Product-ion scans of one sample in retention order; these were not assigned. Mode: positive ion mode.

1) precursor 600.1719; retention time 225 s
20-100%: m/z 166.086
5-20%: m/z 417.098, 384.141, 435.109, 394.126, 245.045, 412.137
0-5%: m/z 337.071, 130.049, 279.173, 148.060, 86.096, 311.090, 366.129

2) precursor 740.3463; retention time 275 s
20-100%: m/z 229.159, 212.106, 440.257
5-20%: m/z 86.097, 167.083, 184.110, 467.188, 225.085, 309.151, 106.874
0-5%: m/z 131.013, 597.992, 447.864

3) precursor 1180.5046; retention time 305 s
20-100%: m/z 1033.451, 136.076, 1015.442, 920.364, 1005.458
5-20%: m/z 178.087, 424.137, 180.102, 507.218, 578.295, 640.259, 188.080, 167.803

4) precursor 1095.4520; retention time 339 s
20-100%: m/z 136.076, 413.136, 526.220
5-20%: m/z 889.331, 569.105, 214.827, 249.163, 347.772, 215.273
0-5%: m/z 130.835, 153.818

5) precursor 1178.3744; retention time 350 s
20-100%: m/z 592.147, 593.150, 624.177, 462.085, 562.135, 563.141, 463.087, 491.136
5-20%: m/z 378.047, 490.125, 424.059, 448.081, 325.025, 375.025

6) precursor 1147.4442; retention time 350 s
20-100%: m/z 1103.453, 491.211
5-20%: m/z 563.248, 1147.439, 1029.454, 635.234, 620.268
0-5%: m/z 476.216, 1000.422, 1085.428, 388.186, 1003.229, 598.112, 240.300

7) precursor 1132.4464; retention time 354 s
20-100%: m/z 1132.443, 491.211
5-20%: m/z 592.238, 1114.417, 1058.449
0-5%: m/z 797.876, 649.257, 401.816, 1029.421, 434.190, 432.829, 125.833, 168.074, 165.172

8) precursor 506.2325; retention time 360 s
20-100%: m/z 462.246, 185.099, 403.172, 127.033
5-20%: m/z 186.107, 121.102, 111.056, 154.135, 357.164, 247.127, 95.061, 339.155
0-5%: m/z 113.017, 107.086

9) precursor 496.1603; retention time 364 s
20-100%: m/z 74.060, 118.087
5-20%: m/z 361.073, 379.085
0-5%: m/z 305.083

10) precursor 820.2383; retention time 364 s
20-100%: m/z 685.151, 118.086
5-20%: m/z 703.154, 359.091, 802.226, 372.088, 360.085
0-5%: m/z 495.673, 125.955, 104.931, 90.904

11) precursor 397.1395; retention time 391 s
20-100%: m/z 208.063, 236.058, 254.069, 397.142, 139.039, 253.061
5-20%: m/z 347.101, 303.077, 285.106, 289.061, 226.074, 121.064, 240.054, 235.050

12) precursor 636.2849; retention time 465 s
20-100%: m/z 185.098
5-20%: m/z 592.296, 375.171, 425.312, 239.283

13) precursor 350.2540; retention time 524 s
20-100%: m/z 171.120, 133.104, 115.094, 143.089, 105.073, 135.084, 109.031
5-20%: m/z 87.062, 91.021, 107.052, 326.154, 156.120, 117.073, 127.830

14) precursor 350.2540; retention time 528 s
20-100%: m/z 171.120, 133.104, 115.094, 143.089, 105.073, 135.084, 87.062
5-20%: m/z 109.031, 91.021, 144.120, 107.052, 75.026, 147.992, 185.044

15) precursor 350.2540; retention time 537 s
20-100%: m/z 133.104, 171.120, 143.089, 105.073, 135.083
5-20%: m/z 109.032, 115.094, 91.021, 156.120, 107.052, 218.159, 87.062
0-5%: m/z 128.088, 89.963

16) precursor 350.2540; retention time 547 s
20-100%: m/z 133.104, 171.120, 143.089, 105.073
5-20%: m/z 115.094, 135.083, 109.031, 156.120, 107.052
0-5%: m/z 91.021, 75.026, 93.037, 87.062, 77.041

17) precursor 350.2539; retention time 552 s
20-100%: m/z 171.120, 133.104, 115.093, 143.089, 105.073, 87.062, 135.083
5-20%: m/z 109.031, 91.021, 117.073, 107.052, 156.120, 218.156, 144.121

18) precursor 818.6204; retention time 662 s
20-100%: m/z 89.060, 133.087, 818.626, 591.364, 177.113
5-20%: m/z 131.071, 221.138, 283.176, 175.097, 265.164, 309.191, 320.822, 325.027, 516.872

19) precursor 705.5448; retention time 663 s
20-100%: m/z 89.061, 133.088, 90.064
5-20%: m/z 134.091, 505.321, 506.324, 87.045, 135.093, 177.115, 91.065
0-5%: m/z 178.118, 504.317, 705.547, 88.048

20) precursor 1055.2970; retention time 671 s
20-100%: m/z 355.069, 299.062, 221.084, 149.044, 356.070, 239.095, 357.067, 300.063, 281.051, 359.028, 225.043, 301.060, 285.010, 360.028

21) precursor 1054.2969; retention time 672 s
20-100%: m/z 355.069, 299.062, 221.084, 359.028, 239.095, 149.045, 281.051, 225.043, 429.088, 285.010
5-20%: m/z 415.036, 341.018, 344.976, 167.055

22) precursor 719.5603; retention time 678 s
20-100%: m/z 89.061, 133.088, 90.064, 134.091
5-20%: m/z 505.321, 506.323, 135.093, 177.115, 87.045, 91.065
0-5%: m/z 504.316, 178.117, 87.040, 462.290

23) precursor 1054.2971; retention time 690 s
20-100%: m/z 355.069, 299.062, 359.027, 221.084, 239.095, 149.045, 429.088, 281.051, 225.043, 285.010
5-20%: m/z 415.036, 344.975, 167.055, 341.018

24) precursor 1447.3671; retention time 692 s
20-100%: m/z 1447.356
5-20%: m/z 355.070, 356.071, 357.068, 359.027, 285.010, 299.063, 361.025
0-5%: m/z 431.089, 149.045, 360.029, 430.090, 300.063, 268.979

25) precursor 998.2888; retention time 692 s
20-100%: m/z 355.070, 356.071, 359.029, 285.011, 299.063, 360.028, 429.089, 371.101, 341.018, 281.052, 430.090
5-20%: m/z 300.064, 149.045, 268.977

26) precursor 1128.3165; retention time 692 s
20-100%: m/z 355.071, 299.063, 359.029, 429.090, 221.085, 239.096, 225.044, 281.053, 149.045, 285.011, 341.020
5-20%: m/z 167.056, 415.037, 344.977

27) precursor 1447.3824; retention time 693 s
20-100%: m/z 355.070, 357.068, 359.028, 356.071, 285.009, 361.027, 299.062, 149.044, 360.028, 431.087, 358.069, 300.063, 362.028, 287.009

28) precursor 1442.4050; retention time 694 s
20-100%: m/z 355.069, 359.028, 285.010, 299.062, 429.088, 281.051, 149.044, 341.018, 371.101
5-20%: m/z 268.979, 225.043, 221.085, 415.035, 223.063

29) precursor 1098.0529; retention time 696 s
20-100%: m/z 560.520, 559.517, 561.523

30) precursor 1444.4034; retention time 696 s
20-100%: m/z 355.070, 285.011, 356.071, 359.029, 299.063, 357.069, 360.029, 429.090, 149.045, 281.052, 341.018, 371.102, 268.979, 361.026

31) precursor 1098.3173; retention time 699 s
20-100%: m/z 560.520, 561.524, 559.517

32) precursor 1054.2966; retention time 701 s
20-100%: m/z 355.069, 299.062, 221.085, 359.028, 239.095, 149.045, 281.051, 225.043, 429.088, 285.010
5-20%: m/z 415.037, 341.018, 344.976, 167.055

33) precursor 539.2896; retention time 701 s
20-100%: m/z 283.284, 284.286, 539.291, 282.279, 300.310
5-20%: m/z 301.313, 281.296, 282.303, 299.307, 89.060
0-5%: m/z 133.086, 87.044

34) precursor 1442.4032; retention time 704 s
20-100%: m/z 355.069, 359.028, 285.010, 299.062, 429.089, 371.101, 149.044, 281.051
5-20%: m/z 341.018, 268.978, 225.043, 221.084, 239.094, 324.988

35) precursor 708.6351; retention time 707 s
20-100%: m/z 89.061, 495.274, 133.088, 327.207, 551.338, 607.401, 663.466, 439.211
5-20%: m/z 177.115, 708.641, 383.148, 283.180, 87.045
0-5%: m/z 239.152

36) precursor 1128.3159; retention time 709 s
20-100%: m/z 355.070, 299.062, 429.089, 221.084, 359.028, 239.094, 225.043, 149.044, 281.051, 285.010, 341.018
5-20%: m/z 415.038, 227.022, 167.055

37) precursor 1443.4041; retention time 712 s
20-100%: m/z 355.070, 359.028, 285.010, 299.062, 356.070, 429.089, 149.044, 281.051
5-20%: m/z 341.018, 357.068, 268.978, 360.028, 371.101, 430.088

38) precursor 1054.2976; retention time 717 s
20-100%: m/z 355.069, 299.062, 221.084, 149.045, 356.070, 359.028, 239.095, 281.051, 225.043, 300.062, 285.010, 429.088, 360.028, 415.037

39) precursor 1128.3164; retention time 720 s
20-100%: m/z 355.070, 299.063, 359.029, 221.085, 429.090, 149.045, 239.096, 281.052, 225.043, 285.010
5-20%: m/z 415.038, 167.055, 344.977, 341.019

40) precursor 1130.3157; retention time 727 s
20-100%: m/z 355.070, 299.062, 310.311, 565.568, 221.085, 282.280, 149.045, 359.029, 225.043, 239.096, 429.089, 356.072, 281.052, 357.068

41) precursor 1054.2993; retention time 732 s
20-100%: m/z 355.069, 299.062, 221.084, 356.070, 149.045, 239.095, 359.028, 281.051, 225.043, 285.010, 300.062, 429.088
5-20%: m/z 360.028, 430.088

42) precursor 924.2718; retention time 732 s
20-100%: m/z 355.069, 359.028, 285.010, 299.062, 429.088, 371.100
5-20%: m/z 281.051, 341.017, 223.064, 149.045, 268.978, 225.043, 445.119
0-5%: m/z 167.056

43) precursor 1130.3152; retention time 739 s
20-100%: m/z 355.070, 299.062, 221.084, 149.045, 359.029, 239.095, 225.043, 429.089, 356.071, 285.010, 357.068, 281.051, 300.063, 360.028

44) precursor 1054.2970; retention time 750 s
20-100%: m/z 355.069, 299.062, 221.084, 359.028, 281.051, 239.095, 149.045, 429.088, 225.043, 285.010, 415.036
5-20%: m/z 341.018, 344.976, 167.055

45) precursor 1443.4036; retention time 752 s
20-100%: m/z 355.069, 359.028, 285.010, 299.062, 356.070, 429.088, 149.044, 341.018, 281.051, 357.067, 371.101
5-20%: m/z 268.978, 360.028, 225.043

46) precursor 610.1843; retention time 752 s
20-100%: m/z 355.070, 285.010, 221.085, 299.062
5-20%: m/z 239.095, 149.045, 281.052, 91.057, 268.979, 418.995, 415.037, 167.055, 344.977
0-5%: m/z 400.985

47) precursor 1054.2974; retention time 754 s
20-100%: m/z 355.069, 299.062, 221.084, 356.070, 149.044, 359.028, 239.095, 281.051, 225.043, 300.062, 285.010, 429.088, 360.028
5-20%: m/z 415.036

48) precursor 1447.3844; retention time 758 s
20-100%: m/z 355.069, 356.070, 357.068, 285.010, 299.062, 149.044, 361.026, 359.029, 360.030, 301.060, 300.062, 287.007, 429.090, 430.090

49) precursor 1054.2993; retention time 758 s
20-100%: m/z 355.069, 299.062, 221.084, 149.045, 239.095, 359.028, 356.069, 281.051, 225.043, 357.067, 300.062, 285.010, 301.060, 429.088

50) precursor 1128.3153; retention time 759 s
20-100%: m/z 355.070, 299.062, 429.089, 221.084, 359.028, 239.095, 149.044, 281.051, 225.043, 285.010, 341.018
5-20%: m/z 415.037, 418.994, 167.055

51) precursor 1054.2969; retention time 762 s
20-100%: m/z 355.069, 299.062, 221.084, 356.069, 149.045, 239.095, 359.027, 281.051, 225.043, 300.062, 285.010, 429.088, 360.028
5-20%: m/z 415.036

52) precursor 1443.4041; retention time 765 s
20-100%: m/z 355.070, 299.063, 356.071, 285.011, 359.029, 357.068, 149.045, 360.030, 361.027, 300.062, 225.043, 281.052, 430.090, 287.008

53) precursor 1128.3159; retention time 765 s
20-100%: m/z 355.069, 221.084, 299.062, 429.088, 359.028, 239.095, 149.044, 225.043, 281.051, 285.010
5-20%: m/z 341.017, 415.036, 167.055, 344.975

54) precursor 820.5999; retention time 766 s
20-100%: m/z 89.060, 133.087, 635.390, 177.113
5-20%: m/z 752.521, 131.071
0-5%: m/z 221.141, 175.099, 110.103

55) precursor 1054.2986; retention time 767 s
20-100%: m/z 355.070, 299.062, 221.085, 149.045, 356.071, 359.028, 239.095, 281.052, 225.043, 300.063, 285.010, 429.089, 360.029
5-20%: m/z 430.090

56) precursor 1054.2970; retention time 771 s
20-100%: m/z 355.070, 299.062, 221.085, 149.045, 239.095, 356.070, 281.051, 359.028, 357.067, 225.043, 300.062, 285.010, 301.060, 429.088

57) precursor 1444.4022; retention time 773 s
20-100%: m/z 355.070, 285.010, 356.071, 299.062, 357.068, 359.028, 149.045, 281.052, 361.027, 360.029, 429.089, 341.019, 300.063, 287.008

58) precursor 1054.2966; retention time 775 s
20-100%: m/z 355.070, 299.062, 221.085, 356.070, 149.045, 359.028, 239.095, 281.052, 225.043, 300.063, 285.010, 429.089, 360.029
5-20%: m/z 430.090

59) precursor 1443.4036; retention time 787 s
20-100%: m/z 355.069, 359.028, 285.010, 299.062, 356.070, 429.088, 149.044, 341.017, 281.051, 371.100
5-20%: m/z 357.067, 360.028, 268.977, 225.042

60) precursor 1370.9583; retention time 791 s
20-100%: m/z 495.266, 663.453, 664.457, 551.328, 607.391, 496.269, 608.395, 552.332, 439.203
5-20%: m/z 709.515, 708.511, 440.206, 383.140, 327.078

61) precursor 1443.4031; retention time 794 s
20-100%: m/z 355.069, 359.028, 285.010, 299.062, 429.088, 356.070, 281.051, 371.101, 149.045, 341.017
5-20%: m/z 268.979, 360.028, 225.043, 286.010

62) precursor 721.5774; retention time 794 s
20-100%: m/z 397.281
5-20%: m/z 347.297
0-5%: m/z 397.219, 89.060

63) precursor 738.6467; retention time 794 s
20-100%: m/z 89.061, 133.088, 371.234
5-20%: m/z 738.654, 177.115, 283.181, 327.207
0-5%: m/z 87.045, 221.142, 239.152, 131.072

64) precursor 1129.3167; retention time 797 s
20-100%: m/z 355.072, 299.065, 221.086, 239.097, 359.031, 149.046, 429.092, 225.045, 356.074, 281.054, 285.012, 357.070, 300.064, 431.091

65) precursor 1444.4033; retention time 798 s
20-100%: m/z 355.069, 359.028, 285.010, 299.062, 429.088, 356.070, 149.045, 341.017, 281.051, 360.028, 371.101, 357.067
5-20%: m/z 225.043, 268.978

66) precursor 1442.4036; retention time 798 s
20-100%: m/z 355.069, 359.027, 285.009, 299.061, 429.088, 281.051, 371.100
5-20%: m/z 341.017, 268.978, 149.044, 225.043, 221.084, 415.036, 445.119

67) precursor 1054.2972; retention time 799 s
20-100%: m/z 355.069, 299.062, 221.084, 356.070, 149.045, 359.028, 239.095, 281.051, 225.043, 300.062, 285.010, 429.088, 360.028
5-20%: m/z 415.036

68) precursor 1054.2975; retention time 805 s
20-100%: m/z 355.069, 299.062, 221.084, 359.028, 149.045, 239.095, 281.051, 225.043, 429.088, 285.010, 415.036
5-20%: m/z 344.975, 341.017, 167.055

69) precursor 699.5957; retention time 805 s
20-100%: m/z 105.002
5-20%: m/z 429.311, 85.102, 97.102, 83.087, 699.596, 89.007, 111.118
0-5%: m/z 357.288

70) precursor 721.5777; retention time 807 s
20-100%: m/z 398.287, 397.284, 89.061, 133.089, 327.209
5-20%: m/z 89.054, 397.222, 177.114, 398.223
0-5%: m/z 347.298, 283.182, 348.302, 117.093, 234.046

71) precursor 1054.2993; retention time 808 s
20-100%: m/z 355.069, 299.062, 221.084, 359.028, 149.045, 239.095, 281.051, 225.043, 429.088, 285.010
5-20%: m/z 415.036, 344.976, 341.018, 167.055

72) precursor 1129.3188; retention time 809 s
20-100%: m/z 355.070, 299.063, 221.085, 149.045, 359.029, 239.096, 429.090, 225.043, 356.071, 281.052, 357.069, 430.090, 285.011, 431.088

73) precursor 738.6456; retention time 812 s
20-100%: m/z 89.061, 133.088, 371.233
5-20%: m/z 177.115, 327.207, 221.141, 87.045
0-5%: m/z 283.179, 212.250

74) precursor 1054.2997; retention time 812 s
20-100%: m/z 355.069, 299.062, 221.085, 356.070, 149.045, 239.095, 359.028, 281.051, 225.043, 300.063, 285.010, 429.088, 360.028
5-20%: m/z 167.055

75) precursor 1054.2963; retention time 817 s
20-100%: m/z 355.070, 299.062, 221.085, 356.070, 149.045, 239.095, 359.028, 281.052, 225.043, 300.063, 285.010, 429.089, 360.028
5-20%: m/z 430.089

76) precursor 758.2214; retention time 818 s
20-100%: m/z 299.062, 359.028, 281.051, 149.044, 355.069, 429.088, 415.037, 221.084, 225.043, 341.018, 239.094, 503.107
5-20%: m/z 344.976, 167.055

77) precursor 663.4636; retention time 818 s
20-100%: m/z 663.464, 495.266
5-20%: m/z 551.328, 439.203, 607.391, 383.140
0-5%: m/z 327.078, 89.059, 495.349, 439.270, 133.085

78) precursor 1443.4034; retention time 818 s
20-100%: m/z 355.069, 359.028, 285.010, 299.062, 356.070, 429.088, 281.051, 149.044
5-20%: m/z 341.018, 268.978, 360.028, 371.101, 225.043, 430.088

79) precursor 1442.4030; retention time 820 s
20-100%: m/z 355.069, 359.028, 285.010, 299.062, 429.089, 281.051, 371.101
5-20%: m/z 149.044, 341.016, 268.978, 225.043, 221.084, 239.094, 415.037

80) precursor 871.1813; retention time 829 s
20-100%: m/z 871.181
5-20%: m/z 226.951, 368.186, 290.114, 158.965, 142.060

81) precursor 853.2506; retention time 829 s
20-100%: m/z 356.070, 355.069, 357.067, 358.068, 285.010, 299.062, 360.028, 359.028, 286.010, 361.026, 300.062, 149.044, 223.063, 301.060

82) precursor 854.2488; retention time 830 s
20-100%: m/z 357.069, 361.027, 355.071, 356.071, 299.062, 301.060, 358.069, 285.010, 300.062, 287.009, 373.099, 359.028, 431.088, 359.068

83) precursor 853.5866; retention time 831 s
20-100%: m/z 853.588, 356.071, 355.071, 357.069, 358.068, 285.011, 299.063, 360.029, 361.027, 287.008, 300.064, 359.029, 286.010, 281.052

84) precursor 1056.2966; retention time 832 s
20-100%: m/z 355.070, 299.062, 221.085, 149.045, 239.095, 359.028, 356.070, 281.052, 225.043, 357.068, 285.010, 300.063, 301.060, 429.088

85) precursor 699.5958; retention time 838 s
20-100%: m/z 105.002, 119.088, 699.592
5-20%: m/z 429.314, 120.091, 97.103, 85.102, 357.287, 158.966, 83.087, 90.978, 111.119
0-5%: m/z 89.007, 187.996

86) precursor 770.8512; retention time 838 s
20-100%: m/z 226.953, 158.965, 362.929
5-20%: m/z 90.977, 430.918
0-5%: m/z 133.087, 150.931, 87.973

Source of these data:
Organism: Amycolatopsis japonicum
Instrument: Orbitrap ID-X
Study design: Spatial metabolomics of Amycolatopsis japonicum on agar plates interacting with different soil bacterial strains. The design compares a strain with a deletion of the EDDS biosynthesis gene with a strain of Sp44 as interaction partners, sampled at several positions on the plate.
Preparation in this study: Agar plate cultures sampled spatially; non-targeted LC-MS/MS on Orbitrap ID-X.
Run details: setting: agar plate
Project: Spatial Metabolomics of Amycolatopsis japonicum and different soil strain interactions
